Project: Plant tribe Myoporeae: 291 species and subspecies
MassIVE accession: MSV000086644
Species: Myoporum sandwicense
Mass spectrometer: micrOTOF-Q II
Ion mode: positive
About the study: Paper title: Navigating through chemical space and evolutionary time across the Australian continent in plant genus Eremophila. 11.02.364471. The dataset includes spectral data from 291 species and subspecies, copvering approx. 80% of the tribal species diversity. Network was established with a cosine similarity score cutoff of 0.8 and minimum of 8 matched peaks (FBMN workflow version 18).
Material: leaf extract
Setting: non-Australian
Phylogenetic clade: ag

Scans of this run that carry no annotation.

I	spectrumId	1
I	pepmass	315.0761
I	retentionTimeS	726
# m/z;相対強度
149.024;357
153.018;719
199.077;810
200.088;102
209.057;54
227.071;1000
228.076;199
255.065;433
256.070;51
273.075;126

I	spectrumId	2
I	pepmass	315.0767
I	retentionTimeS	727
# m/z;相対強度
149.023;341
153.019;680
154.023;51
199.076;796
200.079;110
227.070;1000
228.074;136
255.065;365
256.068;57
273.074;151

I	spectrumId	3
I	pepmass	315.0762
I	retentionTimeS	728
# m/z;相対強度
91.054;57
149.024;383
153.018;720
199.076;826
200.080;120
227.070;1000
228.074;134
255.065;386
256.069;64
273.075;117

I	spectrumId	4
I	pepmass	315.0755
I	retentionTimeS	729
# m/z;相対強度
149.024;350
153.019;706
154.021;39
199.076;810
200.079;106
227.070;1000
228.072;138
255.066;365
256.066;51
273.075;121

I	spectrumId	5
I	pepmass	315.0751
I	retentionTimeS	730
# m/z;相対強度
149.024;358
153.018;708
154.020;55
199.075;802
200.079;135
227.070;1000
228.074;130
255.065;381
256.069;55
273.078;134

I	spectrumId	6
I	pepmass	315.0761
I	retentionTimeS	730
# m/z;相対強度
149.024;356
153.019;597
154.020;68
199.076;778
200.080;98
227.070;1000
228.073;144
255.065;334
256.070;75
273.074;152

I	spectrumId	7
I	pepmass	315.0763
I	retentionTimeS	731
# m/z;相対強度
149.024;532
153.019;825
154.021;73
199.076;1000
200.077;127
227.072;994
228.073;174
255.066;348
256.067;59
273.074;181

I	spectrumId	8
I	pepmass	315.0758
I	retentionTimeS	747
# m/z;相対強度
272.072;33
285.041;51
299.049;33
300.063;1000
301.066;174
302.066;32

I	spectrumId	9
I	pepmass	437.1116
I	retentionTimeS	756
# m/z;相対強度
91.053;78
105.070;1000
106.077;104
150.026;71
153.016;354
231.061;77
259.064;494
260.077;98
287.052;240
305.064;241

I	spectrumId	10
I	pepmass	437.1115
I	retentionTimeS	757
# m/z;相対強度
105.069;1000
106.074;110
123.059;59
133.066;96
153.016;237
195.024;87
259.059;511
259.123;58
287.048;271
305.069;171

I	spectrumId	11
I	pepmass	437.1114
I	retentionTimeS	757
# m/z;相対強度
105.070;1000
106.073;105
153.019;283
154.020;97
195.027;90
231.070;88
259.060;305
260.061;90
287.058;211
305.063;173

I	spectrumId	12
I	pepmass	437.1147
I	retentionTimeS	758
# m/z;相対強度
105.070;1000
106.072;155
149.021;193
153.019;334
195.026;110
231.059;143
259.064;361
260.062;97
287.058;245
305.066;232

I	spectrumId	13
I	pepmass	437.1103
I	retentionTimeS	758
# m/z;相対強度
91.060;83
105.070;1000
106.074;87
133.066;93
153.019;347
154.026;65
231.065;83
259.059;588
287.052;306
305.065;293

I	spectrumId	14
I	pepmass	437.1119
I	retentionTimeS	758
# m/z;相対強度
91.050;65
105.071;1000
133.063;76
149.044;96
153.016;399
195.032;76
231.067;53
259.060;431
287.053;149
305.065;173

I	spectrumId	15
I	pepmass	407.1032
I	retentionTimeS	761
# m/z;相対強度
91.055;1000
107.049;75
149.022;205
153.020;299
195.027;69
215.072;230
243.064;718
244.070;111
271.058;499
289.072;314

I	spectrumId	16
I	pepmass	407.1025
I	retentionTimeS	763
# m/z;相対強度
91.055;1000
92.057;90
149.024;215
153.018;397
195.028;81
215.072;188
243.066;932
244.072;101
271.060;386
289.069;253

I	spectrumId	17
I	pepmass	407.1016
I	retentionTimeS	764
# m/z;相対強度
91.054;1000
92.058;63
149.023;181
153.019;347
215.072;201
243.066;732
244.070;101
271.061;339
272.061;74
289.070;235

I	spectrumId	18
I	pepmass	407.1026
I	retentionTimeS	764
# m/z;相対強度
91.054;1000
92.058;78
149.024;162
153.019;396
215.070;206
243.066;830
244.070;86
271.062;353
272.063;80
289.071;242

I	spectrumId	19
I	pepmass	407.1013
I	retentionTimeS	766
# m/z;相対強度
91.054;1000
107.049;70
149.025;140
153.019;403
195.030;76
215.070;203
243.066;741
244.069;109
271.060;312
289.070;241

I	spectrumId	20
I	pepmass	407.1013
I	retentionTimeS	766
# m/z;相対強度
91.054;1000
107.050;78
149.023;128
153.018;449
195.030;82
215.071;204
243.065;771
244.069;134
271.062;325
289.071;202

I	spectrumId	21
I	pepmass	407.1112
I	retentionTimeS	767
# m/z;相対強度
91.054;1000
92.057;97
107.049;74
149.026;227
153.019;569
215.070;177
243.066;825
244.070;87
271.061;423
289.071;224

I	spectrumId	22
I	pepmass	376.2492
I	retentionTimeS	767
# m/z;相対強度
208.140;404
209.130;950
218.124;280
241.184;317
287.283;234
292.208;431
293.182;1000
302.182;964
361.333;262

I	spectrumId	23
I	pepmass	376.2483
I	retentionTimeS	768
# m/z;相対強度
185.139;168
209.130;393
219.126;136
292.198;814
293.191;643
302.185;1000
358.260;194

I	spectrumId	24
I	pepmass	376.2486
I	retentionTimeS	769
# m/z;相対強度
209.130;476
218.131;230
275.178;236
292.199;841
293.191;1000
294.190;169
302.189;865
302.305;113
303.196;317
358.249;233

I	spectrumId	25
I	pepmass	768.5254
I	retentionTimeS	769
# m/z;相対強度
182.932;36
376.258;1000
377.266;258
378.265;44
393.139;39
393.289;841
394.286;253
395.307;36

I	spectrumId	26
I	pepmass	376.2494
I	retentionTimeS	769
# m/z;相対強度
209.129;315
210.124;62
218.128;97
275.168;158
292.200;850
293.191;519
294.191;83
302.184;1000
303.187;129
358.253;185

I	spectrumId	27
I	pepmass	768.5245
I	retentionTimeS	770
# m/z;相対強度
376.262;1000
377.265;263
378.264;52
393.287;626
394.283;223

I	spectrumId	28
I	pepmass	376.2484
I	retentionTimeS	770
# m/z;相対強度
209.130;416
210.130;91
218.135;89
275.171;133
292.200;685
293.190;618
294.192;108
302.187;1000
303.191;216
358.247;219

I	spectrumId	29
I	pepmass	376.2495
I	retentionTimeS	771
# m/z;相対強度
57.071;77
209.129;362
218.130;89
275.174;129
292.202;698
293.189;760
294.203;125
302.186;1000
303.188;151
358.247;223

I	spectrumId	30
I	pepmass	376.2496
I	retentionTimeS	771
# m/z;相対強度
209.130;327
218.132;109
275.179;183
292.203;659
293.188;579
294.187;141
302.188;1000
303.194;166
358.250;202
359.247;85

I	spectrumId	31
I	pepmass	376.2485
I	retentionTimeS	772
# m/z;相対強度
208.144;59
209.128;366
218.132;101
275.180;125
292.200;709
293.189;579
294.191;133
302.185;1000
303.192;96
358.251;157

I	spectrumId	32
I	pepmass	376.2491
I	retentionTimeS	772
# m/z;相対強度
125.068;66
209.128;418
210.122;77
275.175;107
292.202;713
293.187;752
294.190;103
302.186;1000
303.190;211
358.250;185

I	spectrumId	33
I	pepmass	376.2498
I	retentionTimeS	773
# m/z;相対強度
209.129;299
218.128;91
219.131;50
275.179;118
292.200;680
293.190;538
294.187;114
302.186;1000
303.191;210
358.248;178

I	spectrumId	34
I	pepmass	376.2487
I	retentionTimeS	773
# m/z;相対強度
209.129;351
218.128;127
219.112;99
275.178;146
292.200;936
293.190;645
294.192;131
302.186;1000
303.191;163
358.249;111

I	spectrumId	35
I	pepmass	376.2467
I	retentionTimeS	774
# m/z;相対強度
209.132;348
218.129;98
275.173;184
292.201;702
293.189;686
294.193;89
302.186;1000
303.193;178
358.248;219
359.240;102

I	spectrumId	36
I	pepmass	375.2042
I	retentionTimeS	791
# m/z;相対強度
83.049;762
95.048;784
201.128;454
202.220;341
292.208;616
292.275;341
293.189;459
294.176;362
302.188;1000
315.247;438

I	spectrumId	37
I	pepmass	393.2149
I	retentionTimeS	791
# m/z;相対強度
95.050;113
173.135;45
191.146;186
201.122;57
219.142;85
297.168;55
376.260;1000
377.263;296
378.272;64

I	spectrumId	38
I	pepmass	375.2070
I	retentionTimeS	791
# m/z;相対強度
83.050;368
95.048;1000
95.085;254
113.100;176
133.097;184
201.125;436
292.194;278
293.182;198
302.189;186
315.193;223

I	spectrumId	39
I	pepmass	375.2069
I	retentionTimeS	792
# m/z;相対強度
83.048;1000
95.048;973
113.094;145
175.147;188
191.141;204
201.127;524
209.130;128
292.205;134
302.181;215
315.191;319

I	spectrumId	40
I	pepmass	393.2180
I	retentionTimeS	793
# m/z;相対強度
95.050;269
133.101;133
175.149;145
191.142;334
201.124;324
219.140;330
255.160;124
297.180;173
376.257;1000
377.259;240

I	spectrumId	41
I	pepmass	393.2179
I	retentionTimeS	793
# m/z;相対強度
95.048;443
119.084;258
133.099;411
175.147;294
191.144;861
201.128;565
219.137;635
297.170;539
376.258;1000
377.260;249

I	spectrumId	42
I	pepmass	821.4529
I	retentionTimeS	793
# m/z;相対強度
113.097;281
175.149;132
297.178;545
309.177;217
315.198;248
333.205;157
357.208;146
375.219;1000
376.215;272
393.232;449

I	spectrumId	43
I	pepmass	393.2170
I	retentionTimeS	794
# m/z;相対強度
95.050;499
119.087;369
133.102;621
175.149;429
191.143;978
201.130;453
219.138;494
297.171;525
376.262;1000
377.264;323

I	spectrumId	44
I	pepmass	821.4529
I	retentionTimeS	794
# m/z;相対強度
113.095;275
201.128;110
297.173;477
309.171;231
315.190;222
333.207;233
357.206;185
375.221;1000
376.221;209
393.229;561

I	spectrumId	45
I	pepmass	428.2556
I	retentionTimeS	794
# m/z;相対強度
95.051;542
113.096;827
175.150;315
191.145;740
201.127;1000
219.136;751
237.150;367
297.173;749
315.201;378
375.216;427

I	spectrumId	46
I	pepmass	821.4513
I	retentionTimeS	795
# m/z;相対強度
113.096;268
297.174;582
309.168;276
315.191;421
333.208;284
357.209;194
375.217;1000
376.219;235
393.225;504
394.223;124

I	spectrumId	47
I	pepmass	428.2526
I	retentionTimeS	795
# m/z;相対強度
95.049;763
113.095;640
175.146;394
191.145;667
201.128;1000
219.140;664
237.149;478
297.178;728
315.193;515
375.216;499

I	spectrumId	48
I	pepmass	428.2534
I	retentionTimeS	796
# m/z;相対強度
95.050;540
113.096;652
175.147;367
191.145;408
201.128;1000
219.139;510
237.148;307
297.175;975
315.193;459
375.216;399

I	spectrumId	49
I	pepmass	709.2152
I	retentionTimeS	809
# m/z;相対強度
135.044;497
145.064;99
173.060;742
185.058;105
187.072;194
203.071;488
204.073;148
233.083;1000
234.093;188
337.110;426

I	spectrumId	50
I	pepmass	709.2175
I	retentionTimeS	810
# m/z;相対強度
135.044;341
173.062;516
174.061;96
185.063;149
203.070;520
204.072;113
233.082;1000
234.081;140
307.099;102
337.109;241

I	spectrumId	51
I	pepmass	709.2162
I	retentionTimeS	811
# m/z;相対強度
135.044;171
173.061;466
185.059;101
187.081;92
203.077;497
215.070;89
233.084;1000
234.080;143
337.111;241
338.115;83

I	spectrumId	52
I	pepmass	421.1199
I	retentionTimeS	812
# m/z;相対強度
105.069;1000
106.075;140
153.019;220
170.114;66
215.071;177
243.065;489
244.079;110
271.063;189
289.069;267
376.323;55

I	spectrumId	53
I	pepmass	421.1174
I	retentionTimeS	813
# m/z;相対強度
105.070;1000
106.073;105
149.023;118
153.017;268
195.035;64
215.070;148
243.066;391
244.068;112
271.058;261
289.072;121

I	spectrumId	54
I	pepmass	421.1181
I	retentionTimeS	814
# m/z;相対強度
91.056;68
105.071;1000
106.074;74
149.022;105
153.020;237
215.073;122
243.067;435
244.071;68
271.061;161
289.068;228

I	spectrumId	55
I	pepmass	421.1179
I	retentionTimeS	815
# m/z;相対強度
91.053;71
105.070;1000
106.073;132
149.022;101
153.018;289
215.072;92
243.068;445
244.072;66
271.059;195
289.063;117

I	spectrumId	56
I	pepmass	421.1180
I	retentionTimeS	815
# m/z;相対強度
105.070;1000
106.071;111
107.050;51
133.066;60
149.021;55
153.017;212
243.066;381
244.070;63
271.061;157
289.073;123

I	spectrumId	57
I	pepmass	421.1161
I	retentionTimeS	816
# m/z;相対強度
91.054;83
105.068;1000
106.073;70
149.026;57
153.019;270
215.072;108
243.065;454
244.068;140
271.059;196
289.076;231

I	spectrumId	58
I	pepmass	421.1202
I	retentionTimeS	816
# m/z;相対強度
91.052;64
105.071;1000
106.075;92
107.056;64
149.021;80
153.018;380
215.072;156
243.066;636
271.064;180
289.066;345

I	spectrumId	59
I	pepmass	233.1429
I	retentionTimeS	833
# m/z;相対強度
69.068;81
81.032;79
81.070;113
95.014;1000
95.090;55
96.014;153
105.068;60

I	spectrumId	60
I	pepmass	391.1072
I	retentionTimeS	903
# m/z;相対強度
91.055;1000
92.057;93
149.023;62
153.015;256
199.076;136
227.069;715
228.081;121
255.068;236
273.075;220
376.258;151
